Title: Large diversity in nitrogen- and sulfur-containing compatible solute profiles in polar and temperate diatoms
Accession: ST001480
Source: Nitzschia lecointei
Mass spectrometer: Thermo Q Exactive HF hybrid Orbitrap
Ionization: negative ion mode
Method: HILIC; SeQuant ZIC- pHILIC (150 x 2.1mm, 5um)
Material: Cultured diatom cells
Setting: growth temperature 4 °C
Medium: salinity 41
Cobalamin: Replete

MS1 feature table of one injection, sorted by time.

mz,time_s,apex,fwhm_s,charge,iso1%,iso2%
60.967,1283,4.4e5,8,-,-,-
80.964,1284,6.2e5,22,-,-,-
329.206,1284,5.8e5,35,-,-,-
60.869,1284,5.0e5,9,-,-,-
192.972,1284,1.6e5,37,-,-,-
107.037,1284,1.3e5,12,-,-,-
198.956,1286,1.3e5,8,-,-,-
61.009,1287,1.6e5,16,-,-,-
60.979,1288,2.8e5,29,-,-,-
61.006,1288,2.4e5,22,-,-,-
227.420,1289,2.4e5,8,-,-,-
186.078,1290,3.9e5,7,-,-,-
143.107,1290,1.5e5,4,-,-,-
115.075,1290,1.3e5,6,-,-,-
82.040,1294,5.7e5,19,-,-,-
124.003,1294,3.4e5,5,-,-,-
109.999,1294,2.7e5,5,-,-,-
68.997,1294,1.3e5,5,-,-,-
126.019,1295,6.9e5,7,-,-,-
127.014,1295,6.6e5,5,-,-,-
136.014,1295,6.1e5,5,-,-,-
102.019,1295,5.9e5,7,-,-,-
98.035,1295,5.6e5,5,-,-,-
115.014,1295,5.5e5,5,-,-,-
111.055,1295,4.9e5,7,-,-,-
128.034,1295,4.4e5,6,-,-,-
129.030,1295,4.3e5,5,-,-,-
103.003,1295,3.5e5,5,-,-,-
112.014,1295,3.0e5,5,-,-,-
79.016,1295,1.9e5,5,-,-,-
